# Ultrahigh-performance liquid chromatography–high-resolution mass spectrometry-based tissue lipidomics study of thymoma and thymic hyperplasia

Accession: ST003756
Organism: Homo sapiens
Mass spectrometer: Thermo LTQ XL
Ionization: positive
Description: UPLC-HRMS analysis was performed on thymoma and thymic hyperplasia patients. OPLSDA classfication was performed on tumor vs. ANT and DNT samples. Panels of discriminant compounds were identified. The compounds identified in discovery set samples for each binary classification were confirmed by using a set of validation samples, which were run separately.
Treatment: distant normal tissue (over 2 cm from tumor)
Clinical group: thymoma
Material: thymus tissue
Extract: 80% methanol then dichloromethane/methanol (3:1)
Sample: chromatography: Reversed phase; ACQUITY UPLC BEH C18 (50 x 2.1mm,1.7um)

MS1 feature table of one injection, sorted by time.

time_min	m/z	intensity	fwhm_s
16.39	820.759	6.0e3	13
16.39	776.747	3.5e3	14
16.39	146.117	2.5e3	7
16.41	871.790	8.7e3	10
16.41	900.813	8.0e3	5
16.41	198.719	5.7e3	9
16.41	897.695	5.5e3	6
16.41	898.866	5.3e3	8
16.41	899.744	4.5e3	7
16.41	283.282	3.1e3	11
16.41	888.763	2.6e3	7
16.41	196.927	2.4e3	49
16.42	1068.346	5.4e4	7
16.42	901.722	3.8e4	7
16.42	102.980	2.2e4	7
16.42	917.695	1.9e4	8
16.42	1096.377	1.8e4	7
16.42	897.808	1.5e4	7
16.42	196.847	1.3e4	4
16.42	794.704	1.0e4	13
16.42	891.681	9.8e3	9
16.42	273.493	7.9e3	8
16.42	224.195	6.9e3	7
16.42	981.863	5.7e3	8
16.42	724.679	4.8e3	20
16.42	617.983	3.8e3	8
16.42	224.446	3.7e3	7
16.42	217.691	3.6e3	9
16.42	196.769	3.2e3	17
16.42	176.107	2.7e3	17
16.42	748.716	2.6e3	18
16.42	847.819	2.5e3	6
16.42	117.146	2.5e3	40
16.42	272.258	2.4e3	11
16.44	875.707	2.5e4	10
16.44	897.732	1.1e4	8
16.44	953.833	1.1e4	9
16.44	429.156	5.1e3	9
16.44	100.089	4.9e3	6
16.44	980.860	4.4e3	9
16.44	866.779	4.3e3	15
16.44	938.817	4.0e3	14
16.44	965.595	3.7e3	8
16.44	938.794	3.5e3	16
16.44	231.203	3.4e3	8
16.44	241.401	3.3e3	7
16.46	974.814	4.0e4	7
16.46	870.715	1.3e4	9
16.46	898.745	1.3e4	9
16.46	924.837	1.2e4	9
16.46	896.876	3.5e3	6
16.46	712.678	3.3e3	15
16.46	880.794	2.5e3	11
16.47	912.779	4.2e3	6
16.47	1110.866	3.9e3	7
16.47	1060.850	3.3e3	5
16.47	940.794	3.2e3	8
16.47	130.122	2.5e3	11
16.47	158.081	2.5e3	15
16.47	700.625	2.4e3	12
16.49	754.690	3.5e4	13
16.49	778.762	8.7e3	6
16.49	706.706	4.1e3	6
16.51	804.779	2.4e4	5
16.51	823.819	6.0e3	5
16.51	811.677	4.2e3	11
16.51	920.308	3.1e3	7
16.51	123.091	3.1e3	33
16.51	785.660	3.0e3	8
16.51	660.638	2.9e3	17
16.51	457.435	2.6e3	11
16.52	849.836	1.9e4	5
16.52	218.138	5.2e3	13
16.52	1086.863	4.0e3	7
16.52	738.696	3.4e3	12
16.52	111.055	3.1e3	4
16.52	642.601	2.7e3	11
16.52	162.148	2.7e3	7
16.52	738.731	2.4e3	5
16.54	158.964	4.9e3	12
16.54	338.341	4.3e3	31
16.54	863.707	3.2e3	8
16.54	180.080	3.1e3	20
16.54	124.039	2.9e3	12
16.54	196.154	2.8e3	14
16.54	852.799	2.8e3	9
16.54	286.237	2.4e3	6
16.56	884.769	5.7e4	6
16.56	912.799	4.6e4	6
16.56	416.372	3.7e3	13
16.56	708.721	2.8e3	8
16.58	105.648	2.6e4	5
16.58	105.759	1.3e4	5
16.58	927.734	6.5e3	14
16.58	105.424	5.4e3	5
16.58	914.849	4.2e3	8
16.58	911.785	3.8e3	13
16.58	943.710	3.6e3	4
16.58	112.075	3.0e3	86
16.58	954.755	2.5e3	6
16.59	102.533	3.4e4	6
16.59	102.645	2.0e4	5
16.59	141.113	6.6e3	30
16.59	283.282	3.7e3	7
16.59	178.037	3.4e3	11
16.59	888.835	3.2e3	3
16.59	180.101	2.5e3	11
16.61	796.737	5.7e4	11
16.61	799.678	3.4e3	6
16.61	256.263	2.7e3	50
16.61	752.746	2.6e3	7
16.63	824.760	1.8e4	11
16.63	1142.363	1.6e4	8
16.63	1143.385	6.9e3	9
16.63	1171.396	6.1e3	5
16.63	1117.883	4.6e3	5
16.63	1170.393	4.6e3	5
16.64	825.692	7.5e3	12
16.66	851.708	2.1e4	7
16.68	198.728	1.1e4	13
16.68	211.691	6.0e3	8
16.68	867.683	5.8e3	14
16.69	103.204	1.9e4	7
16.69	899.692	1.5e4	5
16.69	847.715	1.0e4	6
16.69	429.147	9.9e3	7
16.69	855.748	9.3e3	3
16.69	950.791	7.2e3	7
16.69	895.704	6.8e3	4
16.69	241.395	6.0e3	7
16.69	315.292	5.3e3	7
16.69	244.190	4.1e3	19
16.69	901.901	4.0e3	8
16.69	125.070	3.5e3	11
16.69	190.732	3.3e3	9
16.71	196.844	2.6e4	8
16.71	218.195	2.0e4	7
16.71	273.493	1.8e4	6
16.71	902.830	1.8e4	7
16.71	224.699	1.7e4	6
16.71	198.725	1.7e4	6
16.71	823.740	1.3e4	6
16.71	873.661	1.2e4	5
16.71	770.712	1.2e4	14
16.71	846.808	1.1e4	7
16.71	224.950	1.0e4	6
16.71	881.761	9.1e3	6
16.71	965.567	7.6e3	7
16.71	940.812	7.4e3	4
16.71	221.411	6.3e3	5
16.71	198.733	6.2e3	11
16.71	899.030	6.1e3	4
16.71	218.321	6.1e3	4
16.71	196.764	5.6e3	11
16.71	1142.282	4.7e3	6
16.71	758.219	3.7e3	11
16.72	873.733	5.1e4	7
16.72	919.711	1.7e4	10
16.72	955.849	1.5e4	10
16.72	794.893	1.2e4	10
16.72	218.446	1.1e4	6
16.72	846.681	1.1e4	7
16.72	846.703	9.5e3	10
16.72	225.202	8.9e3	7
16.72	873.054	7.6e3	5
16.72	617.961	6.5e3	6
16.72	927.767	6.4e3	8
16.72	872.524	6.0e3	5
16.72	913.788	5.9e3	8
16.72	198.736	5.3e3	6
16.72	916.792	5.3e3	11
16.72	826.697	5.1e3	15
16.72	315.286	3.7e3	11
16.74	877.723	5.9e4	10
16.74	903.737	4.0e4	9
16.74	100.313	3.3e4	7
16.74	898.698	2.8e4	6
16.74	873.690	2.1e4	6
16.74	893.697	1.8e4	10
16.74	872.886	1.7e4	7
16.74	898.657	9.9e3	5
16.74	873.652	9.8e3	4
16.74	429.140	9.1e3	6
16.74	939.811	6.4e3	6
16.74	942.807	6.2e3	9
16.74	196.925	5.0e3	10
16.75	794.743	9.3e3	7
16.75	982.880	5.8e3	9
16.75	318.299	5.7e3	17
16.75	882.751	4.4e3	5
16.75	231.706	4.0e3	8
16.75	598.575	3.7e3	8
16.77	930.841	6.9e3	6
16.77	280.263	4.6e3	21
16.77	186.148	4.1e3	14
16.78	976.829	1.5e4	10
16.78	810.738	9.0e3	5
16.78	231.116	7.2e3	21
16.78	681.481	3.5e3	13
16.80	734.736	4.1e3	9
16.80	126.054	3.9e3	11
16.80	228.990	3.0e3	8
16.80	178.036	2.7e3	7
16.82	822.735	1.0e4	4
16.82	865.809	4.0e3	8
16.82	388.341	3.5e3	12
16.82	158.117	3.1e3	10
16.83	105.648	1.1e4	5
16.83	117.138	8.5e3	13
16.83	143.154	7.1e3	9
16.83	865.722	6.4e3	4
16.83	813.693	4.0e3	8
16.83	927.793	4.0e3	6
16.83	865.789	3.9e3	10
16.83	102.129	3.8e3	7
16.83	778.727	2.9e3	6
16.85	102.869	2.1e4	7
16.85	929.753	7.9e3	6
16.85	171.185	5.2e3	8
16.85	839.706	4.8e3	7
16.85	158.964	4.6e3	11
16.85	218.138	4.5e3	10
16.85	338.341	4.3e3	13
16.85	955.768	3.5e3	6
16.85	105.759	3.1e3	5
16.85	283.282	2.8e3	10
16.85	101.648	2.6e3	5
16.86	145.169	6.1e4	15
16.86	102.757	3.7e4	10
16.86	105.872	1.8e4	7
16.86	912.798	1.6e4	7
16.86	940.830	1.0e4	9
16.86	955.837	8.1e3	7
16.86	105.983	7.4e3	5
16.86	134.986	7.1e3	12
16.86	103.122	6.3e3	8
16.86	945.726	5.0e3	4
16.86	136.061	4.2e3	11
16.86	1004.862	3.4e3	7
16.86	272.937	3.4e3	9
16.86	916.865	3.2e3	8
16.86	250.972	2.5e3	7
16.86	981.868	2.5e3	7
16.86	112.075	2.4e3	7
16.88	436.341	5.8e4	11
16.88	228.149	2.6e3	10
16.88	906.256	2.6e3	7
16.88	294.982	2.5e3	6
16.88	196.154	2.4e3	5
16.90	318.942	4.8e3	9
16.90	416.372	3.1e3	8
16.90	130.122	2.8e3	7
16.92	236.113	3.3e3	13
16.92	265.008	3.2e3	12
16.92	331.339	2.9e3	9
16.92	917.870	2.4e3	6
16.93	827.709	6.9e3	5
16.95	103.428	1.1e4	8
16.96	906.756	2.9e4	10
16.96	900.668	1.1e4	8
16.96	901.659	8.5e3	6
16.96	198.717	8.0e3	9
16.96	901.687	7.8e3	6
16.98	875.702	2.8e4	5
16.98	196.851	2.7e4	6
16.98	875.082	1.4e4	5
16.98	901.736	1.2e4	5
16.98	875.940	1.2e4	6
16.98	901.698	1.2e4	6
16.98	198.719	1.0e4	7
16.98	218.824	8.8e3	4
16.98	958.878	7.8e3	9
16.98	858.762	6.3e3	5
16.99	218.699	3.1e4	6
16.99	875.868	2.1e4	8
16.99	225.203	2.0e4	7
16.99	849.735	1.8e4	7
16.99	902.725	1.7e4	7
16.99	429.118	1.5e4	9
16.99	794.886	1.5e4	9
16.99	874.546	1.5e4	3
16.99	218.950	1.5e4	7
16.99	877.774	1.3e4	8
16.99	225.454	1.2e4	7
16.99	874.587	1.2e4	4
16.99	874.563	9.3e3	4
16.99	874.521	8.6e3	5
16.99	1142.287	8.1e3	8
16.99	221.915	8.1e3	5
16.99	212.195	8.0e3	8
16.99	903.879	7.0e3	10
16.99	110.059	7.0e3	31
16.99	190.720	6.1e3	8
16.99	944.822	5.3e3	11
16.99	575.444	4.7e3	6
17.01	196.848	3.7e4	5
17.01	956.858	2.3e4	13
17.01	198.723	2.2e4	6
17.01	273.493	2.0e4	10
17.01	825.758	1.6e4	6
17.01	875.971	1.3e4	4
17.01	965.510	1.1e4	6
17.01	225.706	1.0e4	8
17.01	617.927	9.6e3	6
17.01	929.866	9.2e3	12
17.01	875.985	8.8e3	4
17.01	900.586	8.2e3	5
17.01	198.733	6.7e3	7
17.01	531.349	6.1e3	11
17.02	900.764	5.6e4	8
17.02	901.836	4.5e4	8
17.02	905.752	3.9e4	11
17.02	196.844	3.3e4	3
17.02	848.800	3.1e4	9
17.02	100.537	3.1e4	9
17.02	283.741	2.6e4	8
17.02	895.713	2.5e4	9
17.02	848.737	2.4e4	9
17.02	900.726	2.2e4	8
17.02	102.981	2.1e4	10
17.02	198.726	1.7e4	10
17.02	921.727	1.7e4	9
17.02	928.800	1.4e4	7
17.02	900.938	1.3e4	5
17.02	198.722	1.3e4	12
17.02	900.681	1.1e4	8
17.02	852.776	1.0e4	6
17.02	869.697	1.0e4	9
17.02	198.729	7.4e3	11
17.02	601.470	7.3e3	6
17.02	241.379	7.2e3	7
17.02	984.893	6.6e3	6
17.02	315.269	6.5e3	9
17.02	883.772	6.1e3	8
17.02	681.482	5.8e3	8
17.02	601.455	5.1e3	10
17.04	874.863	3.8e4	11
17.04	900.732	1.5e4	3
17.04	902.895	1.4e4	10
17.04	901.889	1.4e4	8
17.04	856.774	8.4e3	4
17.04	822.724	8.3e3	14
17.04	896.767	8.1e3	23
17.05	196.841	2.3e4	4
17.05	853.724	2.1e4	13
17.05	853.795	6.7e3	11
17.07	141.113	5.5e3	13
17.07	758.221	3.3e3	9
17.08	812.759	1.9e4	12
17.08	827.707	6.7e3	6
17.08	352.247	4.7e3	9
17.08	173.201	4.6e3	11
17.08	807.724	4.2e3	7
17.08	601.484	2.7e3	7
17.10	980.861	3.7e4	8
17.10	978.845	8.7e3	10
17.10	158.964	5.6e3	10
17.10	931.767	4.2e3	7
17.10	464.371	3.7e3	13
17.10	158.081	3.4e3	8
17.10	1007.880	3.0e3	5
17.12	914.814	3.5e4	8
17.12	488.392	2.6e3	7
17.13	893.752	7.0e3	5
17.13	841.723	5.3e3	8
17.13	228.195	3.3e3	10
17.15	942.845	1.8e4	10
17.15	101.872	6.8e3	5
17.15	867.739	5.3e3	6
17.15	922.784	2.4e3	7
17.17	880.839	6.2e3	8
17.17	897.771	5.6e3	20
17.17	416.372	4.1e3	9
17.17	781.709	3.8e3	12
17.17	806.756	3.2e3	10
17.17	768.740	2.4e3	6
17.18	829.723	1.1e4	6
17.18	126.054	4.5e3	14
17.18	172.133	4.0e3	10
17.18	845.697	3.6e3	5
17.18	908.799	3.3e3	7
17.22	824.796	7.0e3	12
17.22	314.269	2.5e3	6
17.23	103.652	9.8e3	8
17.25	880.804	1.8e4	8
17.25	877.890	1.7e4	6
17.25	877.751	1.6e4	8
17.25	273.493	1.5e4	7
17.25	959.878	1.2e4	9
17.25	934.856	8.4e3	7
17.25	877.657	8.0e3	5
17.25	924.746	7.4e3	9
17.25	960.894	6.0e3	8
17.25	961.896	5.9e3	5
17.25	859.774	5.6e3	7
17.25	877.072	5.5e3	5
17.25	986.909	5.0e3	8
17.25	222.063	3.3e3	10
17.25	158.117	3.1e3	13
17.25	320.974	2.9e3	7
